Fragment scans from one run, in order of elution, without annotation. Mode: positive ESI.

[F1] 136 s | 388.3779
mz,intensity
55.0588,31
83.0871,65
100.1132,999
129.0541,51
241.1832,28
259.1899,67
371.2187,21
371.3164,122
388.3778,788

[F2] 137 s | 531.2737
mz,intensity
119.0854,415
133.0649,103
235.1460,32
263.1263,55
279.1294,17
307.1181,35
369.2271,21
370.2288,22
370.2506,33
397.1994,80
411.1823,61
513.2706,22
514.3672,33
531.2740,999

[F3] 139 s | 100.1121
mz,intensity
53.0413,32
55.0582,999
83.0882,747
100.1148,583

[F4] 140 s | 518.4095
mz,intensity
100.1125,52
133.0610,56
171.1016,76
227.1256,219
245.1374,400
313.2709,456
433.1478,186
459.2447,63
462.1898,92
483.3682,999
501.2186,108
501.3726,60
501.3902,275
518.4050,879

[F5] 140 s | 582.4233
mz,intensity
104.1075,22
184.0731,107
506.3590,78
524.3693,999
582.4226,120

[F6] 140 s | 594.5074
mz,intensity
100.1126,147
279.2321,133
375.3361,32
378.3483,26
449.3585,56
463.3772,35
523.4590,65
536.3683,28
541.4664,204
558.4454,45
559.4677,999
576.4711,117
577.4793,369
594.5048,941

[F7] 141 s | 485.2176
mz,intensity
147.0214,26
193.0289,20
213.0663,21
223.0550,127
271.1974,36
271.2119,24
279.1104,61
305.2281,89
321.2148,117
327.2319,158
335.1773,80
424.9812,45
429.1604,473
485.2174,999

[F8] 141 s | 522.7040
mz,intensity
100.1099,340
104.1114,303
136.9292,50
184.0743,999
423.3467,262
468.3951,551
486.4211,187
487.4130,94
504.3575,762
504.4022,191
504.4222,143
505.4086,620
506.3520,286
506.3695,96

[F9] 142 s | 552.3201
mz,intensity
88.0853,147
88.1140,766
184.0717,318
220.1246,168
221.0908,103
235.1471,716
237.1610,201
331.1453,999
385.3472,102
496.3467,116
511.1926,79
511.2110,79
535.2773,121
535.3060,161

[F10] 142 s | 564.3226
mz,intensity
100.1120,39
205.1019,26
220.1250,90
223.1490,78
235.1466,410
237.1650,79
313.1395,53
331.1462,580
331.1860,26
465.2194,106
505.2553,35
529.4367,28
547.4408,35
564.3218,999

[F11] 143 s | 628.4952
mz,intensity
89.0610,13
100.1134,87
133.0859,21
177.1111,17
395.1864,10
415.2517,81
440.3255,7
465.2316,40
487.2773,51
546.3503,136
568.3278,24
593.4727,7
611.4714,45
628.4879,999

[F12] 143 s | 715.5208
mz,intensity
184.0747,42
192.1397,29
327.2516,75
483.3660,46
546.3585,97
554.3860,49
556.3118,98
616.1363,52
616.1799,999
655.4131,319
655.4716,106
656.3427,53
656.3882,107
715.5151,997

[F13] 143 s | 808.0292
mz,intensity
104.1089,29
487.2804,216
546.3494,999
547.3628,36
808.0347,288

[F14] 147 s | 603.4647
mz,intensity
100.1125,90
101.1120,57
321.2106,999
377.0941,21
378.0948,33
433.1529,99
434.1584,191
533.2629,21
603.4645,946

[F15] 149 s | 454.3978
mz,intensity
89.0620,54
100.1110,37
133.0810,27
133.0886,63
134.0894,39
179.1203,26
239.1481,163
240.1517,270
241.1545,266
401.3440,27
419.2681,28
419.3462,59
437.3726,295
454.3944,999

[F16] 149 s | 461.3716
mz,intensity
59.0635,326
80.9522,9
119.0839,11
135.0849,48
305.2268,18
337.1777,19
403.2183,125
461.3712,999

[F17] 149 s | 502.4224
mz,intensity
83.0873,59
100.1133,452
415.2129,40
502.4220,999

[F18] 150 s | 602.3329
mz,intensity
83.0849,8
100.1134,105
243.9611,8
321.0273,12
377.0929,46
433.1558,283
468.2274,12
482.1724,27
503.2289,12
507.1801,8
532.2761,21
541.2233,109
542.2375,17
602.3361,999

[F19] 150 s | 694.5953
mz,intensity
83.0820,10
100.1134,127
184.0740,23
279.2333,32
407.2457,13
506.3589,21
577.4792,25
579.5319,370
595.4902,22
634.4412,132
637.2950,31
677.3870,24
677.4225,10
694.5981,999

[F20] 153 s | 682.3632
mz,intensity
337.0251,5
393.0857,8
525.1784,29
581.2402,120
637.3031,234
680.1872,6
682.3610,999

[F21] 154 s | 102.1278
mz,intensity
58.0682,90
60.0478,855
60.0846,150
72.0823,20
74.0997,53
102.1298,999

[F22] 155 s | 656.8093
mz,intensity
337.0240,21
525.1820,59
526.1930,38
527.1851,74
581.2454,219
582.2471,75
583.2484,365
584.2564,30
637.3050,703
638.3106,34
639.3110,999
640.3165,92
654.3353,100
656.8104,183

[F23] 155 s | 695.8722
mz,intensity
59.0629,68
100.1122,80
525.1812,85
526.1857,46
580.5359,46
581.2416,358
582.2469,248
637.3031,999
638.3058,856
654.3296,262
655.3333,208
657.2825,38
695.8672,104

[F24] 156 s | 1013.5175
mz,intensity
100.1122,30
581.2402,138
637.3033,999
638.3107,35
654.3341,252
736.4091,962
737.4106,29
974.9234,78
1013.5180,329

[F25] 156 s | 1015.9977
mz,intensity
637.2994,25
637.3176,26
638.3101,33
639.3062,47
640.3220,25
659.2850,999
660.2869,52
735.2668,31
736.4075,674
737.4031,32
738.4133,46
739.4268,22
740.4333,22
1015.9965,622

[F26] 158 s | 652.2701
mz,intensity
184.0802,58
579.2271,39
635.2871,999
635.3417,27
637.3070,27

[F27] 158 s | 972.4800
mz,intensity
581.2407,137
637.3035,999
638.3059,30
654.3309,303
972.4786,221

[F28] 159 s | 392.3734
mz,intensity
88.1154,17
100.1105,32
121.0356,30
149.0236,390
150.0297,87
151.0963,89
167.0396,17
195.1210,25
271.9348,18
271.9448,95
332.2519,16
375.1763,17
375.2706,44
392.3725,999

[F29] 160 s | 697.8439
mz,intensity
59.0691,24
100.1125,190
101.1174,47
393.0837,25
525.1600,22
525.1843,50
581.2280,137
581.2523,118
582.2520,76
637.3066,999
638.3118,356
659.2899,641
695.3926,25
697.8536,245

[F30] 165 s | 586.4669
mz,intensity
59.0629,38
100.1130,229
119.0871,22
279.2304,77
281.2519,31
297.2425,36
487.2421,77
487.2830,46
526.2556,28
533.4505,30
551.4575,32
569.4568,25
569.4774,40
586.4591,999

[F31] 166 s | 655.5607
mz,intensity
59.0637,23
526.1849,65
581.2419,41
582.2454,320
638.3076,999
655.5612,185

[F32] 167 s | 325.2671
mz,intensity
85.0380,205
88.1117,612
88.1167,134
100.1136,148
127.0881,334
196.1433,519
198.1508,417
201.0452,315
208.1682,374
208.1784,642
223.1077,554
224.1292,999
238.1581,916
283.1765,374

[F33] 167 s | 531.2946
mz,intensity
119.0861,999
133.0648,201
135.0804,31
235.1474,55
237.1641,21
243.1021,37
263.1278,165
307.1170,98
397.2005,202
411.1804,146

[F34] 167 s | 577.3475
mz,intensity
119.0854,219
120.0890,80
133.0639,54
263.1279,53
264.1304,45
397.1971,62
398.2033,102
412.1852,54
478.1998,80
531.2568,31
531.2801,38
532.2786,999
559.4769,88
560.2939,44

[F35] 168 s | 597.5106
mz,intensity
59.0633,107
137.0594,207
138.0628,108
263.2313,77
281.2464,181
403.3539,264
404.3596,999
428.3711,81
469.3649,102
544.3735,262
544.4839,123
562.4876,288
579.5024,123
597.5184,368

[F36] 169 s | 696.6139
mz,intensity
59.0632,12
83.0873,8
100.1126,169
281.2478,33
299.2596,7
309.2792,103
317.2693,26
581.5368,19
597.5150,13
636.4032,14
636.4595,53
679.4510,7
679.4983,36
696.6136,999

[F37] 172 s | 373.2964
mz,intensity
57.0723,93
59.0620,83
88.1128,108
100.1145,108
246.1260,145
263.2451,150
268.9931,113
271.9349,456
285.2098,117
312.9190,163
355.2847,999
355.3069,290
356.1090,739
356.1309,130

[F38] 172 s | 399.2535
mz,intensity
57.0710,28
59.0635,27
88.1136,33
143.0119,23
199.0726,148
256.9587,43
256.9706,72
276.9129,23
299.1614,280
338.8958,20
338.9244,20
338.9647,309
381.3113,100
399.2482,999

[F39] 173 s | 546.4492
mz,intensity
133.0644,84
183.0428,152
199.1293,89
229.0000,329
249.1852,81
251.1996,96
379.1944,142
380.1106,92
435.1656,358
436.1696,999
487.2794,287
511.4029,96
529.3840,127
529.4200,339

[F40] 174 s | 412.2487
mz,intensity
83.0844,129
100.1128,840
129.0928,26
133.0683,27
134.0672,30
175.1376,23
180.1783,31
275.2493,29
313.1928,31
395.2886,23
412.2430,999

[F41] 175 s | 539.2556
mz,intensity
107.0453,75
131.0873,62
133.0605,25
159.0798,241
175.0125,156
231.0781,66
253.1153,23
417.2243,15
483.1497,48
483.1776,48
483.1921,126
539.2523,999

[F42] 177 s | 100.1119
mz,intensity
53.0415,42
55.0579,999
83.0880,689
100.1146,593

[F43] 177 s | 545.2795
mz,intensity
165.0325,47
183.0427,194
215.0753,20
229.0007,374
379.1073,107
435.1683,999
545.2828,471

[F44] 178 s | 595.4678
mz,intensity
100.1135,173
171.1015,36
184.0757,29
391.3505,48
405.3563,43
437.3943,94
514.4811,62
524.4478,56
542.4617,104
560.4721,517
577.4833,98
578.4831,175
578.5055,98
595.4691,999

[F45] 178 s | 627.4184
mz,intensity
97.0792,64
156.1105,20
167.0786,36
203.1430,23
219.1735,713
433.3580,59
434.3729,140
567.3614,58
567.3773,29
609.2418,45
610.2607,20
610.3749,30
627.4169,999

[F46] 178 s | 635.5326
mz,intensity
59.0641,147
100.1141,33
337.2038,34
353.2005,50
355.2133,391
515.3523,22
534.2732,22
553.2406,71
553.2746,19
575.2994,23
599.4584,24
600.4042,57
617.4293,50
635.5317,999

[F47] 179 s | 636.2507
mz,intensity
59.0662,18
83.0874,14
100.1138,387
184.0688,31
356.2127,73
538.2787,18
554.2560,109
572.3799,56
636.2499,999

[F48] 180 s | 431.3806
mz,intensity
95.0840,51
125.1355,78
131.0859,119
173.1301,137
173.1412,23
175.1537,46
203.1089,99
226.1725,39
228.1920,52
244.1892,461
348.1702,130
413.3105,106
413.3435,229
431.3840,999

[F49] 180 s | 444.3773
mz,intensity
59.0632,269
100.1123,54
100.1222,9
177.1112,12
185.1140,19
199.0750,20
315.1759,17
323.2312,25
371.1725,27
409.3574,9
427.3142,43
444.3784,999

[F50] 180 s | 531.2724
mz,intensity
111.0473,14
119.0859,485
129.0545,10
133.0648,117
135.0794,19
235.1483,25
243.1004,20
263.1284,91
279.1227,10
307.1179,43
397.2046,83
411.1799,60
529.5918,13
531.2730,999

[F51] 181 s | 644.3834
mz,intensity
100.1136,34
119.0868,32
183.0442,72
229.0017,198
371.2080,28
379.1073,57
435.1712,999
459.2860,59
531.2820,21
545.2814,460
609.4388,88
644.3846,973

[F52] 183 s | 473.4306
mz,intensity
59.0620,458
88.0764,652
88.1134,692
100.1147,215
146.1114,150
305.1967,217
306.1979,348
310.2182,175
420.2252,153
420.3910,153
431.3562,155
455.3095,424
455.3321,265
473.4280,999

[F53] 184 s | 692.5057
mz,intensity
100.1121,85
184.0727,149
241.2055,24
251.0439,23
307.1123,55
363.1733,210
419.2349,219
475.2943,228
591.4977,43
593.3608,999
632.3406,73
632.4063,25
675.3618,66

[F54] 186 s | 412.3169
mz,intensity
83.0877,79
88.1150,24
100.1128,999
107.0721,43
275.2559,143
330.2492,88
351.3080,63
352.3137,461
377.3491,57
395.2525,24

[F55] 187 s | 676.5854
mz,intensity
100.1124,133
329.2446,23
330.2422,34
331.2482,28
369.2870,34
500.4159,24
559.4696,30
577.4774,42
616.1779,203
616.4323,131
616.5031,21
640.4625,20
641.4027,22
676.5877,999

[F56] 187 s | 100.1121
mz,intensity
53.0421,45
55.0579,999
83.0881,724
100.1147,599

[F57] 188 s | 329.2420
mz,intensity
84.0894,5
98.9840,105
174.9895,47
176.9871,37
250.9987,23
252.9993,80
255.1276,9
268.0512,12
311.1894,13
329.2429,999

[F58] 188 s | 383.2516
mz,intensity
323.2264,999
341.2384,29
383.2518,447

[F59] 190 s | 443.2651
mz,intensity
309.2100,751
323.2255,999
324.2368,76
327.2180,53
341.2358,70
383.2458,280
383.2746,113
401.2572,59

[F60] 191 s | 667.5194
mz,intensity
88.0768,67
88.1131,8
184.0740,7
309.2097,169
323.2258,174
341.2339,8
382.2531,5
383.2437,48
563.2466,7
607.4910,146
650.3563,9
665.3692,6
665.4076,7
667.5127,999

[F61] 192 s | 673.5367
mz,intensity
315.2199,22
329.2430,999
367.2823,162
389.2645,53
574.3243,20
574.3968,126
574.4223,21
613.3426,31
613.4202,21
613.5033,123
638.4623,23
673.5328,814

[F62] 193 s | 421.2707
mz,intensity
113.0004,239
143.1563,65
169.0260,999
252.1406,46
256.9584,65
257.0067,93
300.9911,59
326.0511,52
337.2068,118
338.1717,74
338.2277,95
339.2002,138
361.0596,37
421.2700,856

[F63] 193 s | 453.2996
mz,intensity
83.0938,24
100.1120,110
123.1161,21
127.0854,29
239.1383,76
253.1490,41
327.2873,999
352.2186,48
354.1761,85
366.2110,49
368.2761,37
435.2878,309
435.3842,40

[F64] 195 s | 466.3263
mz,intensity
169.0272,44
324.2407,24
367.2977,40
385.3106,41
395.2969,48
406.2386,24
413.3071,138
421.2615,26
421.2771,54
430.3263,23
431.3155,194
448.3426,62
449.1307,35
466.3276,999

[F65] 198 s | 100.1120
mz,intensity
53.0419,43
55.0582,999
83.0882,703
100.1145,584

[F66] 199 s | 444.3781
mz,intensity
59.0614,156
59.0659,468
74.1009,233
88.0774,127
100.1082,406
133.0877,312
151.0741,83
299.1713,351
323.2283,487
324.2393,366
444.3754,999

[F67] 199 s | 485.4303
mz,intensity
59.0639,40
84.0837,32
100.1123,508
216.9685,26
283.2581,117
323.2337,94
324.2443,94
384.2466,136
443.2509,183
444.2425,37
444.2625,147
485.4368,999

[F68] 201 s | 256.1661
mz,intensity
59.0526,122
85.0408,196
100.1145,99
105.0328,206
113.9494,227
127.0850,359
154.9778,371
155.0471,82
163.0728,657
171.1233,120
197.0982,98
214.1238,161
214.1502,305
239.1402,999

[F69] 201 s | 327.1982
mz,intensity
98.9844,999
128.9520,91
137.0227,208
152.0621,217
153.0704,120
168.0556,78
174.9908,582
215.0238,121
215.0663,221
228.0964,76
233.0357,249
250.9969,553
268.1532,68
327.1957,777

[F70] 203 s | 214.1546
mz,intensity
60.0482,59
77.0420,67
85.0360,141
85.0438,224
88.1115,48
113.0349,495
113.9473,205
127.0854,510
129.0021,29
131.0780,73
155.0822,588
172.9849,269
197.1264,999
214.1527,566

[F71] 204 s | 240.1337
mz,intensity
84.0827,55
85.0412,345
127.0879,584
180.9776,148
198.1215,126
223.1149,89
223.1591,90
240.1343,999

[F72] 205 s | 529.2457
mz,intensity
95.0895,36
113.0970,208
223.0510,59
279.1119,42
305.0276,20
335.1688,52
361.0995,48
406.8774,23
417.1569,283
469.2837,37
529.2466,999

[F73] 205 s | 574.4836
mz,intensity
277.2141,191
279.2299,278
369.3153,48
383.3158,91
445.3227,53
460.3534,51
469.3543,69
473.3591,65
539.4113,75
539.4492,156
556.4376,73
557.4534,756
557.4819,55
574.4768,999

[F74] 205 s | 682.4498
mz,intensity
119.0897,133
133.0659,114
237.1607,215
279.1357,248
307.1107,91
469.1110,117
531.2620,214
531.2859,140
583.2515,131
583.4141,131
637.3350,999
638.3886,102
665.3405,680
682.4406,449

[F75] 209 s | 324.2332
mz,intensity
59.0523,244
112.0785,863
137.0488,371
138.0992,93
139.0139,654
146.0542,96
223.0939,237
223.1009,355
242.2443,370
279.0915,927
282.1784,999
282.2054,400
307.1862,556
307.2109,278

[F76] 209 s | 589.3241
mz,intensity
59.0624,160
227.1252,37
228.1339,37
371.2462,32
372.2525,48
383.3201,73
384.3277,144
400.2787,58
427.2856,26
427.3122,55
428.3119,145
554.4020,87
554.4291,110
589.3226,999

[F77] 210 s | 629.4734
mz,intensity
59.0640,169
99.0932,6
100.1112,19
201.0232,28
356.0722,49
399.2612,52
436.3965,61
569.3829,116
629.4686,999

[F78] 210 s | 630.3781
mz,intensity
83.0860,10
100.1136,108
119.0851,64
133.0660,23
235.1508,14
243.1014,9
263.1242,13
307.1139,18
397.1993,62
411.1765,26
531.2711,447
630.3793,999

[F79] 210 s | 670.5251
mz,intensity
83.0841,15
83.0938,12
88.1127,7
100.1138,123
570.4393,38
571.3237,19
571.3456,13
571.4148,19
571.4448,79
583.4190,38
617.4961,26
617.5207,13
653.3330,81
670.5186,999

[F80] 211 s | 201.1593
mz,intensity
54.9884,116
60.0509,48
75.0621,313
98.9771,634
99.9780,62
99.9850,31
100.9562,94
101.1080,94
118.9411,68
142.0923,260
159.1110,39
159.9641,197
159.9793,118
201.1574,999

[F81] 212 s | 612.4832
mz,intensity
100.1129,111
279.2272,19
297.2402,40
457.0003,14
487.0735,16
547.1494,13
552.3776,26
559.4800,28
577.4832,80
595.3878,36
595.4202,32
595.4831,114
595.5096,28
612.4811,999

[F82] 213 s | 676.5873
mz,intensity
83.0871,9
100.1122,206
279.2338,17
559.4698,22
577.3784,19
577.4805,18
577.5070,9
613.3414,9
616.1702,80
616.1929,15
616.3425,28
616.4353,19
659.4193,13
676.5851,999

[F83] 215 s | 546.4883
mz,intensity
83.0874,25
100.1122,248
125.0936,37
127.1118,45
185.1154,45
327.2519,409
385.2582,999
429.3712,73
447.3759,53
497.3506,100
512.3439,26
529.3726,31
546.4875,314

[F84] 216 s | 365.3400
mz,intensity
59.0622,109
81.0724,167
84.0793,196
109.1009,642
197.1341,120
222.0875,127
222.1233,212
266.1544,186
281.2022,334
282.1817,335
323.1295,154
323.1676,154
323.2048,307
365.3412,999

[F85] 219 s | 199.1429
mz,intensity
98.9594,225
98.9749,538
99.0146,37
113.9845,40
115.0857,121
116.9462,183
138.9623,89
157.0555,94
157.0982,472
157.9712,538
157.9803,355
158.0109,379
180.9685,51
199.1446,999

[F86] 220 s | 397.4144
mz,intensity
83.0881,75
88.1159,63
100.1136,999
102.0949,113
173.0401,98
216.9590,110
285.1544,50
298.1771,103
298.3095,151
323.2239,40
337.2418,884
338.2667,82
341.2207,55
397.4147,466

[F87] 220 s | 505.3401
mz,intensity
59.0643,212
423.3085,251
505.3441,999

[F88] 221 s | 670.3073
mz,intensity
100.1144,38
541.1569,200
597.2055,94
597.2260,132
653.2811,999
653.3520,60
653.3726,31
653.4058,24
670.3049,256

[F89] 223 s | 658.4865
mz,intensity
88.1168,18
100.1127,52
133.0625,16
133.0914,15
177.0896,172
268.1734,14
425.2408,23
459.2652,35
559.3079,19
559.3290,26
598.4027,25
598.4217,71
623.4370,15
658.4857,999

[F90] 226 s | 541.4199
mz,intensity
59.0620,38
117.0705,80
118.0704,35
127.1117,22
226.1414,15
352.2499,440
355.2711,46
355.2909,145
380.2711,113
380.2925,32
481.2108,54
481.3685,32
524.2990,207
541.4210,999

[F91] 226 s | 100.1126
mz,intensity
53.0427,38
55.0579,999
83.0874,763
100.1137,643

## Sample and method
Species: Homo sapiens
Sample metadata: clinical group: healthy control; material: plasma; method: reversed-phase LC-MS, positive mode, QTOF; treatment: rest
Data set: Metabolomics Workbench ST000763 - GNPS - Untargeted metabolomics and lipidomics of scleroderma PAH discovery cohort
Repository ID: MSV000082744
